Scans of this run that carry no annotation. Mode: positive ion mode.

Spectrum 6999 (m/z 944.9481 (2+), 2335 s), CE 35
690.459,7 / 700.350,12 / 718.312,25 / 750.459,19 / 1139.591,8 / 1171.610,100 / 1172.660,59 / 1173.766,14 / 1284.729,16 / 1842.433,12

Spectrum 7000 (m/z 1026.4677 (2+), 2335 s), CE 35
984.569,53 / 999.649,91 / 1937.948,31 / 1952.831,29 / 1956.119,19 / 1963.941,96 / 1966.080,22 / 1979.446,25 / 1985.249,100 / 1991.260,51

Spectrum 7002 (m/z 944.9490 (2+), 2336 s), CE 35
700.357,13 / 718.353,11 / 750.483,13 / 927.198,6 / 929.504,9 / 960.491,8 / 1139.518,7 / 1171.648,100 / 1172.715,25 / 1284.696,17

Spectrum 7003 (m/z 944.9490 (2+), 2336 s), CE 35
605.414,10 / 700.351,12 / 718.385,22 / 750.521,26 / 1171.624,100 / 1172.654,66 / 1173.709,23 / 1284.815,12 / 1285.752,9 / 1876.452,14

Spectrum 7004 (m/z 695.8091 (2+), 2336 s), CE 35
569.422,58 / 606.123,57 / 656.384,100 / 657.405,58 / 735.305,99 / 785.367,58 / 786.372,50 / 898.383,50 / 899.476,65 / 1259.522,66

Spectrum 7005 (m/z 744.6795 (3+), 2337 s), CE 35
662.962,12 / 666.945,10 / 672.943,16 / 716.984,12 / 720.947,14 / 727.073,62 / 732.929,100 / 1947.348,8 / 1964.642,10 / 1996.597,22

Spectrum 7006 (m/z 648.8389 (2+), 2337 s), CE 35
462.304,20 / 575.345,29 / 722.289,26 / 835.443,52 / 954.688,9 / 955.601,19 / 1051.506,10 / 1132.595,11 / 1149.626,72 / 1150.560,100

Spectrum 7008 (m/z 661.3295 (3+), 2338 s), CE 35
244.157,3 / 341.270,15 / 485.522,6 / 580.429,3 / 748.139,9 / 821.773,100 / 822.569,19 / 870.283,14 / 871.159,4 / 1960.358,2

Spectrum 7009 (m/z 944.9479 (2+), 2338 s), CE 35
700.371,14 / 718.322,17 / 750.443,18 / 927.818,12 / 1139.473,12 / 1171.644,100 / 1172.605,66 / 1173.622,19 / 1284.762,14 / 1285.733,11

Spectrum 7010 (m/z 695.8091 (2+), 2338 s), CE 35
493.149,51 / 569.393,68 / 606.234,58 / 656.480,100 / 735.251,94 / 736.272,48 / 785.381,67 / 822.346,61 / 898.441,64 / 1258.574,54

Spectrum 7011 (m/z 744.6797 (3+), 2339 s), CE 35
656.825,9 / 662.924,12 / 672.925,13 / 679.001,10 / 716.849,9 / 720.887,11 / 726.973,56 / 732.939,100 / 1941.376,9 / 1966.247,16

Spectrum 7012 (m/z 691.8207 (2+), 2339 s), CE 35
587.344,13 / 591.338,10 / 592.383,17 / 593.034,22 / 601.495,100 / 679.229,13 / 754.486,12 / 924.557,19 / 976.490,9 / 1038.480,22

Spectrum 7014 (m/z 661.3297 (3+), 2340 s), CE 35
341.216,14 / 485.612,5 / 488.227,3 / 580.617,3 / 747.950,6 / 748.810,6 / 821.788,100 / 822.558,14 / 870.034,7 / 870.767,10

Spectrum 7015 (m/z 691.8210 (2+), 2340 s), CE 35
592.609,35 / 601.366,100 / 602.022,24 / 674.247,17 / 679.169,20 / 754.432,16 / 924.523,31 / 976.484,15 / 1038.518,29 / 1139.438,14

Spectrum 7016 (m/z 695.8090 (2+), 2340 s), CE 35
493.257,56 / 569.366,64 / 606.242,61 / 630.060,57 / 656.392,100 / 735.274,99 / 785.353,71 / 822.288,66 / 898.462,58 / 1258.482,48

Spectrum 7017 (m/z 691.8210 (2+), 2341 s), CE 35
587.376,12 / 591.380,9 / 592.616,21 / 601.562,100 / 602.474,7 / 683.027,11 / 924.461,14 / 1038.586,12 / 1039.677,7 / 1139.449,7

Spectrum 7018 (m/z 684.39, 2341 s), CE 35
230.093,37 / 242.996,6 / 342.104,6 / 356.170,18 / 427.294,21 / 455.233,100 / 552.429,4 / 662.850,3 / 666.599,6 / 667.545,5

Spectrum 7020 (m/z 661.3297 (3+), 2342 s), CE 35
341.235,15 / 485.546,4 / 580.620,3 / 748.182,11 / 821.753,100 / 822.483,21 / 870.299,17 / 1950.782,3 / 1976.710,3 / 1983.602,2

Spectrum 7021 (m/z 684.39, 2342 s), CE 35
230.087,32 / 243.073,7 / 329.341,3 / 342.168,6 / 356.111,22 / 410.240,3 / 427.307,24 / 455.208,100 / 552.282,5 / 667.382,4

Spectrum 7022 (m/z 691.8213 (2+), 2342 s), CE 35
591.364,11 / 592.672,27 / 601.481,100 / 673.265,17 / 674.257,19 / 679.277,39 / 754.608,12 / 924.576,22 / 976.457,9 / 1038.685,25

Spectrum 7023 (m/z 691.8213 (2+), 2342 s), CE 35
591.653,11 / 592.770,35 / 601.639,100 / 673.782,12 / 674.567,13 / 679.354,10 / 683.215,13 / 754.519,10 / 924.575,27 / 1038.679,17

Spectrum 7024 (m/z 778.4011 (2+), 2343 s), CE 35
687.573,4 / 697.534,13 / 702.581,19 / 711.685,4 / 720.505,30 / 729.482,16 / 736.476,40 / 742.488,9 / 751.535,100 / 760.511,24

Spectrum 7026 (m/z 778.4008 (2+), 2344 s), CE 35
687.574,8 / 697.429,12 / 702.617,21 / 711.947,6 / 720.566,35 / 729.621,15 / 736.617,43 / 742.597,9 / 751.550,100 / 760.462,16

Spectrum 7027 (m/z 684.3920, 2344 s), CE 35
213.144,3 / 230.185,44 / 243.127,8 / 342.150,6 / 356.191,22 / 427.244,25 / 455.181,100 / 552.419,8 / 648.188,4 / 666.449,6

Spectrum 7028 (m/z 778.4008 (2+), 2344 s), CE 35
697.684,12 / 702.557,10 / 703.235,8 / 720.741,29 / 729.714,13 / 736.710,39 / 742.611,7 / 751.720,100 / 760.726,21 / 769.481,6

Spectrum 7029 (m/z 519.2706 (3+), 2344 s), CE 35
387.361,45 / 480.868,44 / 486.811,28 / 491.430,53 / 500.423,34 / 501.483,90 / 507.443,100 / 585.506,36 / 655.651,27 / 664.660,25

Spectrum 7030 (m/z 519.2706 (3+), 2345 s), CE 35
387.353,39 / 481.069,31 / 486.854,39 / 491.391,24 / 500.472,27 / 501.538,70 / 507.595,100 / 576.475,25 / 585.483,27 / 655.696,29

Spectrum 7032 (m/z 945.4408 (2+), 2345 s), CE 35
478.222,9 / 700.384,11 / 718.340,19 / 751.654,9 / 1154.666,9 / 1171.820,26 / 1172.641,100 / 1173.689,16 / 1285.759,16 / 1527.748,10

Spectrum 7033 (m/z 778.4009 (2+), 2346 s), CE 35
687.584,6 / 697.543,14 / 702.557,23 / 720.532,38 / 729.555,17 / 736.480,44 / 742.427,7 / 751.544,100 / 760.469,27 / 761.087,6

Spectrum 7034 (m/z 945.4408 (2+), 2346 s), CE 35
700.373,14 / 718.374,21 / 751.387,19 / 961.477,9 / 1139.533,10 / 1171.771,11 / 1172.619,100 / 1173.644,38 / 1285.741,16 / 1527.656,9

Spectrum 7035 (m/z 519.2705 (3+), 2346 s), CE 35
387.375,39 / 480.980,29 / 486.837,46 / 491.484,41 / 500.457,37 / 501.502,71 / 507.493,100 / 576.218,26 / 606.528,22 / 655.637,29

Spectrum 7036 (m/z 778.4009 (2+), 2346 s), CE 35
687.747,7 / 697.488,9 / 702.792,24 / 720.722,32 / 729.705,18 / 736.720,44 / 751.692,100 / 760.463,15 / 761.143,12 / 769.446,7

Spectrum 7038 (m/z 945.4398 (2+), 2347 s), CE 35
605.338,9 / 700.453,10 / 718.348,21 / 751.461,18 / 1139.676,9 / 1171.980,18 / 1172.664,100 / 1173.718,18 / 1285.748,14 / 1527.619,11

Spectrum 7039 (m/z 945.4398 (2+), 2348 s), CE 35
700.363,12 / 718.359,20 / 751.404,16 / 929.581,9 / 961.506,8 / 1139.544,11 / 1172.589,100 / 1173.625,40 / 1285.707,14 / 1527.713,9

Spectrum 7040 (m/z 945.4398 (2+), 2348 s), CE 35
534.357,11 / 605.307,10 / 700.360,17 / 718.365,22 / 751.448,21 / 1172.588,100 / 1173.662,58 / 1174.611,14 / 1285.690,19 / 1286.679,10

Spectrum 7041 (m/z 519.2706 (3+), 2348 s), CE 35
387.354,41 / 480.943,37 / 486.852,40 / 491.479,58 / 500.443,33 / 501.442,100 / 507.648,86 / 576.389,34 / 585.462,22 / 655.544,23

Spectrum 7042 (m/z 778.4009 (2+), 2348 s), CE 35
687.733,6 / 697.664,11 / 702.536,11 / 703.136,10 / 720.705,39 / 729.739,17 / 736.722,34 / 751.680,100 / 760.707,22 / 769.654,6

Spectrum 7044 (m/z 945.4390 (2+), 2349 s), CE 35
700.404,15 / 718.420,17 / 751.359,13 / 927.693,8 / 929.557,12 / 1172.593,100 / 1173.714,20 / 1285.737,19 / 1412.696,8 / 1527.598,9

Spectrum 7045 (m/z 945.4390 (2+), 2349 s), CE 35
605.249,10 / 700.388,15 / 718.417,21 / 751.376,17 / 929.356,9 / 1139.538,10 / 1172.605,100 / 1173.624,40 / 1285.694,17 / 1286.650,9

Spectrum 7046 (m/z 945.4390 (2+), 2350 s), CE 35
605.302,11 / 700.375,15 / 718.380,18 / 751.383,20 / 1139.504,11 / 1172.620,100 / 1173.656,52 / 1174.595,17 / 1285.624,21 / 1286.625,9

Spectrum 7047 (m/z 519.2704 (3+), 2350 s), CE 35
387.418,35 / 480.743,31 / 486.897,33 / 491.580,24 / 500.437,29 / 501.513,55 / 507.593,100 / 576.568,27 / 655.683,20 / 664.643,31

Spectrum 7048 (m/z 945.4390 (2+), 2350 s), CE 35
718.378,21 / 719.346,18 / 751.356,17 / 752.453,12 / 928.438,11 / 1172.618,45 / 1173.618,100 / 1174.665,56 / 1286.734,14 / 1287.707,15

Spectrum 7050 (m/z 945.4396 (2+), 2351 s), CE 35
700.288,11 / 718.323,25 / 751.414,23 / 929.518,9 / 1172.612,100 / 1173.606,50 / 1174.699,16 / 1285.702,17 / 1286.746,13 / 1527.645,12

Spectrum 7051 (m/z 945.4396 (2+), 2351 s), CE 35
718.342,20 / 719.424,16 / 751.390,16 / 752.419,13 / 1172.624,54 / 1173.619,100 / 1174.609,61 / 1285.862,12 / 1286.677,16 / 1287.672,12

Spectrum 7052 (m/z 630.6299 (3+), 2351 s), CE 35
481.421,25 / 513.814,11 / 556.387,52 / 570.326,65 / 586.935,39 / 598.833,11 / 694.368,11 / 718.420,33 / 751.397,100 / 929.400,47

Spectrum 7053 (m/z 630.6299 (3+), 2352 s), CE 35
481.496,31 / 556.498,43 / 570.393,81 / 578.456,16 / 587.017,38 / 599.004,14 / 718.400,39 / 751.428,100 / 752.390,19 / 929.410,36

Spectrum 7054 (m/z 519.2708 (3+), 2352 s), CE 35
387.336,26 / 480.933,21 / 486.700,17 / 487.331,19 / 491.487,24 / 500.462,25 / 501.609,44 / 507.607,100 / 576.523,27 / 585.268,18

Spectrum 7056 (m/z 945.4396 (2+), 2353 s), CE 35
718.349,22 / 719.496,20 / 751.475,19 / 752.539,14 / 929.252,13 / 1172.653,46 / 1173.641,100 / 1174.612,55 / 1175.641,17 / 1286.637,15

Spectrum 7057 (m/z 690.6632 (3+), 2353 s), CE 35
582.864,14 / 608.817,11 / 619.031,13 / 624.929,6 / 672.900,20 / 678.950,100 / 1901.869,6 / 1936.830,17 / 1977.514,13 / 1997.740,6

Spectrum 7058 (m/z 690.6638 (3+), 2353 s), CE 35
608.791,17 / 618.994,12 / 672.840,16 / 678.855,86 / 1903.834,18 / 1971.795,100 / 1978.251,20 / 1981.310,14 / 1993.037,16 / 1994.812,23

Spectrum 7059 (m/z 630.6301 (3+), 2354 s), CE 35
481.333,38 / 513.819,21 / 556.376,46 / 570.285,53 / 578.393,16 / 587.010,33 / 718.371,37 / 751.400,100 / 752.518,12 / 929.540,50

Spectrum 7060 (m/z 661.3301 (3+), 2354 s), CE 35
341.333,14 / 748.218,12 / 821.742,100 / 870.236,13 / 1903.523,40 / 1936.792,13 / 1957.181,21 / 1962.119,62 / 1980.277,18 / 1983.904,11

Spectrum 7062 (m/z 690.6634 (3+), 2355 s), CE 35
582.958,12 / 609.017,14 / 618.963,15 / 678.933,100 / 1939.986,25 / 1958.611,15 / 1964.913,22 / 1972.173,16 / 1992.331,19 / 1993.912,15

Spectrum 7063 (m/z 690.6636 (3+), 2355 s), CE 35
582.803,13 / 608.816,18 / 618.842,15 / 624.824,6 / 662.841,5 / 672.855,17 / 678.796,100 / 1879.553,10 / 1913.627,6 / 1969.006,5

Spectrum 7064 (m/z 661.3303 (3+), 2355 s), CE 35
341.272,13 / 485.303,3 / 580.513,3 / 748.223,10 / 821.714,100 / 870.248,17 / 918.802,3 / 1893.430,19 / 1930.982,3 / 1936.824,3

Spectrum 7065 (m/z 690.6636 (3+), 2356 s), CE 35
583.028,19 / 609.032,8 / 619.498,7 / 673.059,8 / 679.036,100 / 1906.547,6 / 1924.205,14 / 1974.754,5 / 1983.616,14 / 1986.781,6

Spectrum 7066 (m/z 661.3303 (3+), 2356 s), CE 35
341.216,17 / 485.558,5 / 748.192,9 / 821.723,100 / 822.515,25 / 823.138,9 / 870.016,7 / 870.790,15 / 1948.529,8 / 1954.388,4

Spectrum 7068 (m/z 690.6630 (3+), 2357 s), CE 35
582.956,17 / 609.040,18 / 619.045,17 / 666.997,5 / 673.048,9 / 678.941,100 / 886.743,6 / 1911.008,21 / 1937.714,6 / 1986.107,23

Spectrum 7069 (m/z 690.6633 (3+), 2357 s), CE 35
582.848,14 / 608.839,15 / 618.883,14 / 672.867,9 / 678.845,100 / 895.540,5 / 1966.858,6 / 1967.509,9 / 1983.841,7 / 1987.443,11

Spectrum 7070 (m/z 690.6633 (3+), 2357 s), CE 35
582.991,15 / 609.118,12 / 619.023,15 / 625.068,8 / 673.013,6 / 679.027,100 / 1964.979,16 / 1966.445,7 / 1976.030,30 / 1987.388,5

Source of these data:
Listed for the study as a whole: food metagenome, blank sample
Instrument: LTQ-FT (Thermo Fisher Scientific)
This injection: food: Lactic acid bacteria beverages; organism: food metagenome
Dataset: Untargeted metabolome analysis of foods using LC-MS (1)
